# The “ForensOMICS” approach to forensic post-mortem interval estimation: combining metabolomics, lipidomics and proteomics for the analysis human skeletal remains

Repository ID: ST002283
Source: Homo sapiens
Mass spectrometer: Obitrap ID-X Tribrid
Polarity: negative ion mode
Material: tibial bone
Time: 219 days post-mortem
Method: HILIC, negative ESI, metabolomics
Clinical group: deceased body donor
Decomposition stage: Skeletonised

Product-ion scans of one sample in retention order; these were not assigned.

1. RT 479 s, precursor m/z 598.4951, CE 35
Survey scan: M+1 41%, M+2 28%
high (50-100%): 173.4052
low (0-15%): 122.1544; 104.7274; 122.8149; 283.9323; 97.2295; 201.7538; 266.3590

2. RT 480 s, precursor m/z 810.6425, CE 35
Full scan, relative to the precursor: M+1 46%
high (50-100%): 810.6427
mid (15-50%): 742.5371; 267.2310
low (0-15%): 295.2620; 113.0238; 430.8519; 310.8760; 158.8490; 120.1453; 96.9073; 91.0951

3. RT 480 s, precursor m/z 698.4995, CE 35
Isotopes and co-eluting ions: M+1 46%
high (50-100%): 100.9337; 158.9752
mid (15-50%): 122.0759; 115.9205; 131.0507; 119.1056; 602.3788; 297.8528; 110.0189

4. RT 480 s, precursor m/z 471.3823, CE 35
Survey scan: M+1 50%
high (50-100%): 471.3824
low (0-15%): 139.0062; 128.0952; 445.9131; 431.1898; 203.7591; 201.0908; 412.4397; 465.3877; 232.9538

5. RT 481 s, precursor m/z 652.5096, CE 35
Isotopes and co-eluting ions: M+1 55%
high (50-100%): 112.9849
mid (15-50%): 511.8480; 153.1279; 312.2990; 542.9683; 175.0939; 193.1116

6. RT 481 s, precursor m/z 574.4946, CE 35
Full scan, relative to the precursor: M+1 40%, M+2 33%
high (50-100%): 531.2848; 287.2094; 250.1013; 310.3699; 77.9532; 414.2810

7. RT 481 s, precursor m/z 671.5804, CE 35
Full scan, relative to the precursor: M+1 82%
high (50-100%): 603.4894; 101.9194; 400.2171; 138.9241; 573.0171; 527.4071; 473.5641; 166.9600; 112.9776

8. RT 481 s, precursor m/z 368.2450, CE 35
high (50-100%): 324.0916; 224.0759; 296.0967
mid (15-50%): 259.8354; 183.0494; 199.0441; 103.0151; 150.9370; 107.0002

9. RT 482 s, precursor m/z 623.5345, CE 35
high (50-100%): 181.0712; 234.8459; 143.9614; 302.2623

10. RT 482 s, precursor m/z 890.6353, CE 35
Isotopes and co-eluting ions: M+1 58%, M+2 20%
high (50-100%): 890.6352
low (0-15%): 481.1890; 536.7499; 304.1068; 508.4700; 96.9595; 556.1417; 240.1943; 224.7593; 174.2128; 98.9621

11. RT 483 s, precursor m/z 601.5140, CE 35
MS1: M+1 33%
high (50-100%): 555.3673; 122.0948; 302.0659; 380.2657; 434.9577; 393.8201; 366.9013

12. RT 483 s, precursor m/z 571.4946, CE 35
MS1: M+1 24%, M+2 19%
high (50-100%): 525.3288; 393.2314; 391.2328; 503.2814; 122.0520; 203.9743; 437.8194; 223.1538; 356.1917; 379.2716; 349.4243; 316.3091; 527.6431; 127.0985

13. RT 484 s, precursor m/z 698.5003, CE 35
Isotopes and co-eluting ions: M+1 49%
high (50-100%): 100.9337; 158.9757; 115.9208
mid (15-50%): 389.4789; 607.5726; 253.8271; 525.2169; 113.9543
low (0-15%): 273.3247; 430.9009; 683.0109; 115.0374

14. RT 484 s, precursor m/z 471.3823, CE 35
high (50-100%): 471.3828
mid (15-50%): 139.0063
low (0-15%): 121.9883; 150.1765; 406.7465; 377.9361; 172.0664

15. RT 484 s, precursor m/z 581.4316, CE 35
high (50-100%): 535.5145; 375.7442; 107.9290; 401.6826
mid (15-50%): 223.0421; 108.0754

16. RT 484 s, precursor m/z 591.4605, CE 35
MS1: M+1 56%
high (50-100%): 162.1077; 276.7220; 506.4640; 323.7310; 343.1790; 119.8924; 410.1865; 469.3649; 190.1125; 82.1032; 284.9708

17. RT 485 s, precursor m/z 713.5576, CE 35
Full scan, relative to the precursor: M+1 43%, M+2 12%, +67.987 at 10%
high (50-100%): 713.5630
mid (15-50%): 140.0121
low (0-15%): 667.4116; 140.0061; 577.3611; 579.5345; 152.0296; 547.2537; 490.2716; 149.9833; 123.0474; 440.1611

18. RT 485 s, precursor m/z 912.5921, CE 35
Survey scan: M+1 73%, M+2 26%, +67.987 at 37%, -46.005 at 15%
high (50-100%): 866.5976
mid (15-50%): 112.9848; 776.5463
low (0-15%): 677.6484; 356.7514; 631.1764; 162.8236; 376.9740; 415.9745; 218.2204; 238.8017; 229.1238; 290.1351; 145.9917

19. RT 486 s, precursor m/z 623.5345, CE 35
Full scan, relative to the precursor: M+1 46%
high (50-100%): 173.4035
mid (15-50%): 173.4125
low (0-15%): 122.0668; 104.6544; 146.1172; 100.4873; 202.6212; 135.6205; 103.6618; 104.6505; 145.9181; 89.8565; 167.5150

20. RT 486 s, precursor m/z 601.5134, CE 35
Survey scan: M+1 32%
high (50-100%): 435.8041; 555.3715; 456.0952; 176.1026; 241.9770; 91.0472; 158.1861

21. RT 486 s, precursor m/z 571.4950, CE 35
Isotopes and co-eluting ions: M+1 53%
high (50-100%): 393.2314; 525.3318
mid (15-50%): 348.1870; 391.2321; 116.8629; 74.0383; 98.0730

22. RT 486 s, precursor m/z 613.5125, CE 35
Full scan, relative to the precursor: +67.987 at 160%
high (50-100%): 173.4040; 147.3067
mid (15-50%): 147.3177; 147.3355; 147.3261; 147.2979; 141.6603
low (0-15%): 227.3103; 312.1037; 115.3755; 324.9573; 147.2884; 86.1428

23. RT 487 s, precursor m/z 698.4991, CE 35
high (50-100%): 251.2022; 158.9755; 252.2049
mid (15-50%): 352.0077; 530.6659; 151.1132; 314.0617; 567.0413; 436.6810; 401.9881

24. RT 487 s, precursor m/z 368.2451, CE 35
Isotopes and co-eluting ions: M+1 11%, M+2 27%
high (50-100%): 324.0916; 296.0965; 224.0758
mid (15-50%): 199.0445; 280.3223; 274.2997

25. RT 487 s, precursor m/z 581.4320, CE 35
high (50-100%): 112.9852; 478.0279; 131.8961; 142.8997; 139.8820

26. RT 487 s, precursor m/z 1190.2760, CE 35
high (50-100%): 428.8980; 515.2330; 143.0264; 130.9939; 120.9370; 113.0348

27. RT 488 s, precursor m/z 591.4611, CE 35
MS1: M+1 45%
high (50-100%): 476.1319; 386.4426; 443.8646; 394.1714; 468.6712

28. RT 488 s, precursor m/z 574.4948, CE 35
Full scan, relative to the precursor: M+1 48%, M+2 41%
high (50-100%): 82.0760; 568.3935; 309.6849; 107.0809; 292.9395; 127.0308; 133.9141

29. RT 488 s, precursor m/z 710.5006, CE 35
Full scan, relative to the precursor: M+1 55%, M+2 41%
high (50-100%): 158.9756; 100.9338; 112.9854
mid (15-50%): 115.9208; 390.1953; 172.1234; 423.7672; 457.8244; 178.8250; 275.1995; 639.6393; 100.9303; 192.1451

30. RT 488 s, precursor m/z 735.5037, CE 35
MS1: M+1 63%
high (50-100%): 149.0459
mid (15-50%): 134.0227
low (0-15%): 356.4178; 147.8132; 141.0064; 103.9768; 102.9259; 120.0281; 104.0036; 89.8687

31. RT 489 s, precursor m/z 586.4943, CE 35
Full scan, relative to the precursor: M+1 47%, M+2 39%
high (50-100%): 541.3563; 78.9637; 286.0035; 576.3457; 109.8584; 118.1113

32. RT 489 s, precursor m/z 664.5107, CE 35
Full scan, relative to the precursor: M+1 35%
high (50-100%): 112.9849
mid (15-50%): 573.2695; 156.8528; 101.1171; 266.3151

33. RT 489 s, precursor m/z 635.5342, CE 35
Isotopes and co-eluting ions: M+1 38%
high (50-100%): 384.3940; 392.1541; 172.1387; 115.9235; 283.1876; 313.9981; 325.2971

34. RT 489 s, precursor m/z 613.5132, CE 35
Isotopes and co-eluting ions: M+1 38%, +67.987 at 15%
high (50-100%): 500.7432; 401.0960; 209.8051; 230.1057; 131.0880; 108.0923

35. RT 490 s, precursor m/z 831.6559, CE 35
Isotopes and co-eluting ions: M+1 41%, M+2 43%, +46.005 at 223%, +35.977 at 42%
high (50-100%): 112.9848
mid (15-50%): 624.3472; 207.0344; 444.4023; 441.3976; 293.0171; 405.1268; 188.1972; 146.1082; 133.0946; 113.8485; 109.0605; 114.8530; 107.9454

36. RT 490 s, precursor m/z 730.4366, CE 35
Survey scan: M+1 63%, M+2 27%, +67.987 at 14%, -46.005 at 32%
high (50-100%): 686.4329
mid (15-50%): 554.3335; 596.3830; 462.2849; 464.2855; 463.2869
low (0-15%): 595.3827; 553.3351; 614.3961; 578.3401; 442.2775; 236.1536; 153.9041; 255.2041

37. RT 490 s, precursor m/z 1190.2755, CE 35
high (50-100%): 584.7767; 271.7800; 440.8763; 122.0969; 221.2604; 131.8299

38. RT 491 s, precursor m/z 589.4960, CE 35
high (50-100%): 112.9851; 248.9591; 174.9551; 299.1067; 543.5229; 342.6629; 129.1446
mid (15-50%): 102.9563; 136.9214; 275.1434

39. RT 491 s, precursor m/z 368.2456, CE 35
high (50-100%): 324.0914; 296.0973; 224.0761
mid (15-50%): 199.0448; 122.0378; 188.8015; 268.0650; 191.8644; 188.1529; 65.0228; 104.8595

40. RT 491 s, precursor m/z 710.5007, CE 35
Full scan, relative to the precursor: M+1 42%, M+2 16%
high (50-100%): 158.9758; 100.9336; 115.9209
mid (15-50%): 112.9855
low (0-15%): 174.2239; 242.9425; 122.1472; 144.1250; 269.9562; 531.6719; 144.8235

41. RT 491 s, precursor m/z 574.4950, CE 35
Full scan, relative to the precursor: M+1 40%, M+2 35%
high (50-100%): 173.4023; 173.4117
mid (15-50%): 163.4084
low (0-15%): 200.1080; 87.9657; 451.3835; 233.6596; 110.2743; 107.4406; 78.3022

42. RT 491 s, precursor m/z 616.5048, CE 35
high (50-100%): 480.2950; 570.3443
mid (15-50%): 375.2371
low (0-15%): 462.2838; 580.5280; 616.5048; 554.3137; 526.8496; 349.7548; 222.1076; 215.7502; 239.0741

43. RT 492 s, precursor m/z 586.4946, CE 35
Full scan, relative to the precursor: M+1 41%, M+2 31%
high (50-100%): 540.5251
mid (15-50%): 586.4948; 540.3531; 377.3743; 542.5856; 150.0633; 465.3158; 376.9619; 215.8093; 92.9994; 152.1247

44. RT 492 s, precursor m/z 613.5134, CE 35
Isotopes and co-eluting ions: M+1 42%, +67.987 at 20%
high (50-100%): 458.0418; 302.0349; 168.0275; 250.8780; 91.9585; 136.8671; 197.1812; 489.0501

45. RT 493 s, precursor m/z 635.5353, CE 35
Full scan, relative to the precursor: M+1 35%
high (50-100%): 281.0475; 113.8630; 158.9779; 255.3116; 86.9351; 178.0990

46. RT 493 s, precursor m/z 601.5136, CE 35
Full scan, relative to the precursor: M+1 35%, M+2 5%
high (50-100%): 493.2625; 78.1067; 465.2737; 104.8499; 353.1085; 95.9315; 150.1328; 118.1590

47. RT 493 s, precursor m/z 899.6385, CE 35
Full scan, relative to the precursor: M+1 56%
high (50-100%): 863.0135; 875.7537; 188.9576; 415.4142; 112.9851; 165.0216; 98.0392
mid (15-50%): 92.9924

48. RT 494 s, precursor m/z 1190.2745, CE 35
high (50-100%): 596.5131; 1117.8763; 327.8641; 387.6737; 377.6625; 141.9032; 143.8814

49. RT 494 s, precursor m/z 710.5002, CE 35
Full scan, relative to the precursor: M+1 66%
high (50-100%): 100.9335; 158.9758; 112.9856; 679.8666; 348.9954; 122.0541; 103.0910
mid (15-50%): 145.1468; 85.0793; 251.7927; 229.9740

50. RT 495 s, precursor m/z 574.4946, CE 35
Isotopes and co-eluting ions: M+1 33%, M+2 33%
high (50-100%): 75.0197; 294.8426; 238.0524; 154.0426; 176.0494

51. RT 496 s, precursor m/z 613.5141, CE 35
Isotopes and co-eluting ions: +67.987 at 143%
high (50-100%): 497.2607; 337.8245; 489.8661; 481.2984; 252.1348; 359.0425; 85.0224; 389.2602
mid (15-50%): 220.0136; 232.0625; 98.9353

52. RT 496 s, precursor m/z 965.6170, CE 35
high (50-100%): 112.9848; 472.4750; 279.2182; 211.2032; 457.8207; 240.8710; 175.1309; 197.9580; 144.0962; 128.1018; 99.1102
mid (15-50%): 98.9139

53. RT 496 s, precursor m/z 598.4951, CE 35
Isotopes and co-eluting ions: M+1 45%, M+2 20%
high (50-100%): 552.5325; 162.7942; 598.4920; 556.0323
mid (15-50%): 90.9311; 174.8249; 542.7141; 95.9150; 159.1335

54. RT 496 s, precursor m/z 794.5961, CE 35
high (50-100%): 748.5922
mid (15-50%): 794.5980; 736.9608; 476.3714; 689.8279; 441.4273; 390.4546; 236.9358; 223.0309; 122.1387; 130.8738; 138.8239; 134.0171; 115.9375

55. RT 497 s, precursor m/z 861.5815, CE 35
high (50-100%): 801.6454
mid (15-50%): 747.5898
low (0-15%): 275.8026; 656.9563; 611.6526; 306.7397; 154.8635; 277.8461; 168.0420; 142.1785; 96.9283; 92.9459

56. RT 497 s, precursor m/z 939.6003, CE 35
high (50-100%): 761.4180; 893.6249; 401.2778; 629.3215; 222.8081; 215.8873; 486.5320; 449.1530; 153.9318; 611.0761; 122.1646
mid (15-50%): 131.9943

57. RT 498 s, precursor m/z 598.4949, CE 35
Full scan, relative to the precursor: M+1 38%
high (50-100%): 480.2936; 554.3678; 186.8742; 569.9957; 266.0249; 122.1617; 464.2745; 405.0966; 87.0607

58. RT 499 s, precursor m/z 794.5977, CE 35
high (50-100%): 748.5933; 794.5984; 744.6062
mid (15-50%): 726.6102; 514.2435; 239.2298; 235.0133; 331.6700; 230.8127; 267.2736; 274.2994; 223.2473; 216.1088; 122.0898

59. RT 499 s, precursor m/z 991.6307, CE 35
high (50-100%): 112.9848; 946.2968; 221.2768; 234.0051; 122.0768; 173.1548; 141.8995; 122.0708

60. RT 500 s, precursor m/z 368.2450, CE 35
high (50-100%): 324.0917; 296.0974; 224.0752
mid (15-50%): 188.8047; 193.9764; 86.9268; 183.0494; 108.9630; 86.1009

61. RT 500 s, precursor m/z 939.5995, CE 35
high (50-100%): 538.5862; 673.3176; 334.3234; 486.7927; 494.5461; 362.8298; 338.1059; 159.9892; 206.0347; 214.7749; 241.0984; 113.8643; 112.0265; 130.8964

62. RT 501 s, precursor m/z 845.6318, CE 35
high (50-100%): 796.6406
mid (15-50%): 332.2490; 240.0612; 112.9853; 110.9303; 113.1150; 95.0696; 103.9989

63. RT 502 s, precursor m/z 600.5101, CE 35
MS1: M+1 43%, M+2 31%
high (50-100%): 554.3660; 480.2952; 554.3227; 194.0925; 240.2423
mid (15-50%): 241.9270

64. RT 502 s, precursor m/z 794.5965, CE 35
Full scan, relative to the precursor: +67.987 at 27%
high (50-100%): 748.5908
mid (15-50%): 794.5945; 726.6099
low (0-15%): 543.7571; 702.6316; 702.6978; 334.2412; 524.3516; 122.1235; 306.8821; 368.9655; 329.2796; 183.9743; 131.0123

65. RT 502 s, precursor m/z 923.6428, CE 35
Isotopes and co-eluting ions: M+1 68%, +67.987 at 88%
high (50-100%): 795.6323; 112.9849; 809.5594; 798.6174; 550.6625; 521.6099; 382.0593; 145.8440
mid (15-50%): 257.7818; 256.8288

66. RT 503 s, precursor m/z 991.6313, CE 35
high (50-100%): 809.5562; 286.7356; 772.9468; 843.6693; 921.4019; 815.1711; 357.4377; 771.0275; 711.0152; 365.9110; 581.4967
mid (15-50%): 125.8511; 106.0017; 104.9385

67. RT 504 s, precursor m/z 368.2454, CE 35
high (50-100%): 324.0915; 224.0758
mid (15-50%): 296.0962; 199.0434; 62.0660; 331.1850; 245.7681; 78.9523

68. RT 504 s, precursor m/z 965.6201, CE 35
high (50-100%): 482.4179; 787.4459; 198.1145; 500.3903; 541.2377; 691.5233; 248.9008; 298.3472; 504.8817; 224.7704; 350.8133; 393.1957; 159.1634; 156.0168

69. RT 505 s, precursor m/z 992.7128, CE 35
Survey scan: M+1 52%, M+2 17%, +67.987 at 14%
high (50-100%): 831.6638
mid (15-50%): 603.4560; 723.0090; 700.6216; 538.5156; 618.8537; 162.8863

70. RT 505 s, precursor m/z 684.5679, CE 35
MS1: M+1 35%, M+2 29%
high (50-100%): 506.3200; 638.4165
mid (15-50%): 505.3181; 112.9848
low (0-15%): 684.5652; 462.2831; 506.3622; 594.3819; 122.0616; 410.1272; 214.9649; 271.7357; 602.0524; 338.1624

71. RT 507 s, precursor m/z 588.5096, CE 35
high (50-100%): 112.9850; 316.9454; 317.8326; 358.8858; 300.0732; 255.0253; 284.9942
mid (15-50%): 136.0490

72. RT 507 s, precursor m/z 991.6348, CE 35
high (50-100%): 497.0010; 358.8958; 228.0270; 210.7632; 131.8820; 117.9817; 117.1252

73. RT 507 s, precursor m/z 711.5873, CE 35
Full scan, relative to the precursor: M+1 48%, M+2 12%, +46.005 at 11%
high (50-100%): 711.5936; 628.4842; 675.8766
mid (15-50%): 271.9828; 122.1603; 494.1159; 274.8011; 126.9375; 559.0831; 123.9788

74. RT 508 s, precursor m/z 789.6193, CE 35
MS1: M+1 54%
high (50-100%): 281.2468; 789.6104; 228.1952; 584.1422; 241.2253; 125.0963; 173.1177; 178.1846; 122.1512
mid (15-50%): 104.9027; 120.9193; 100.8835; 94.1122

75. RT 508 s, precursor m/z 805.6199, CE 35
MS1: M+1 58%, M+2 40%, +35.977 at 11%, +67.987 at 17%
high (50-100%): 761.6097; 629.5197
mid (15-50%): 628.5203; 627.5185; 761.4210
low (0-15%): 629.3275; 739.6180; 717.5790; 689.5841; 743.5986; 489.8459; 658.6560; 466.9334; 625.3274

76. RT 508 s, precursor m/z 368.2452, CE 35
high (50-100%): 324.0912; 224.0761; 296.0962; 199.0448
mid (15-50%): 74.0802; 259.8379; 344.9031; 151.1132; 110.8934

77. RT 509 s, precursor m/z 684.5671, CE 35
high (50-100%): 506.3199; 638.4161
mid (15-50%): 505.3180; 112.9847
low (0-15%): 684.5648; 492.3064; 264.1636; 393.3740; 361.8379; 355.7153

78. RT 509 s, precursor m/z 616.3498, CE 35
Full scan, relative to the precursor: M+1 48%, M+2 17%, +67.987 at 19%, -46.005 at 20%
high (50-100%): 481.2975; 571.3467
mid (15-50%): 480.2959
low (0-15%): 463.2869; 597.3200; 224.1852; 249.1251; 375.2373; 389.1087; 91.1150; 216.2490; 84.9546; 257.8868; 78.1080

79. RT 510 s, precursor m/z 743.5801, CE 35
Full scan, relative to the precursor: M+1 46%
high (50-100%): 697.3824
mid (15-50%): 695.2859; 274.7833; 254.2171; 287.1103; 142.8638; 173.1779; 113.8561; 146.8968; 119.1466; 94.0354
low (0-15%): 87.1007

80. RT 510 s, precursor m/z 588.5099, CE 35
high (50-100%): 542.4932; 112.9850
mid (15-50%): 489.5821; 91.0622; 169.8842; 281.0923; 520.4206; 122.1349; 154.9180; 164.9886; 98.8598; 122.1292

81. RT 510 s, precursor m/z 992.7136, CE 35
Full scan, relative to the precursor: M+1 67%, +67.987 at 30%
high (50-100%): 992.7122
mid (15-50%): 830.6603
low (0-15%): 433.2777; 641.2526; 440.1470; 147.0423; 151.0384; 116.0248; 105.8641; 100.9718

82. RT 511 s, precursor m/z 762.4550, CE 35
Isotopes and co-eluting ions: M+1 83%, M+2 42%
high (50-100%): 726.4778; 760.3558; 373.9282; 399.9153; 175.1325; 112.9849; 150.0845; 174.0885; 180.1792; 124.8878

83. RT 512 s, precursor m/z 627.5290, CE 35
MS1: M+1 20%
high (50-100%): 356.3330; 374.9735; 171.9925; 437.8213; 98.0214

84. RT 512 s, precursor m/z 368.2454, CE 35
high (50-100%): 324.0918; 224.0759; 296.0965
mid (15-50%): 156.9979; 199.0448; 347.9035; 268.0661; 183.0489; 298.0284; 147.0595; 180.8017

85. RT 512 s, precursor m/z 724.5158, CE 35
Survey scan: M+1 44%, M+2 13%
high (50-100%): 158.9757; 100.9337; 115.9208
low (0-15%): 316.0674; 110.9754; 274.8503; 173.0497; 214.0878; 160.9564; 151.8459; 203.9513

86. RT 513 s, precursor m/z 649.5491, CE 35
high (50-100%): 481.2967; 84.0087; 269.3213; 470.8039; 553.5452; 579.3054; 122.0206

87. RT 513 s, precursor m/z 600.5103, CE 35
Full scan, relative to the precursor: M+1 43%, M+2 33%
high (50-100%): 600.5117
mid (15-50%): 464.2727; 554.3704; 508.3261; 464.5612; 246.7376; 492.5130; 523.7534; 566.0535; 486.9060; 212.0681; 109.1140

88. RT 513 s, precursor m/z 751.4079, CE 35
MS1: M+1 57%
high (50-100%): 112.9849; 705.4968
mid (15-50%): 539.1432; 693.2427; 521.3479; 556.6365; 205.2507; 233.1457; 194.1655

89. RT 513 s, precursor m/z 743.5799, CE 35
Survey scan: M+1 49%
high (50-100%): 697.3796
mid (15-50%): 480.3663; 545.1083; 463.5330; 396.7519; 280.0726; 166.0001; 113.9913

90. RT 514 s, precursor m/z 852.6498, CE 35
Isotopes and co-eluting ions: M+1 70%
high (50-100%): 806.6466
mid (15-50%): 691.8696; 491.1767; 564.9611; 239.0081; 668.4322; 394.9130; 266.7023; 281.0138; 219.1603; 136.1812; 120.9464; 113.9647; 113.9306

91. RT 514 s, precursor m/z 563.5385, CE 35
high (50-100%): 173.4034
low (0-15%): 479.6137; 192.2045; 82.7300; 486.2581; 144.7964; 145.7955; 200.0460; 110.4615
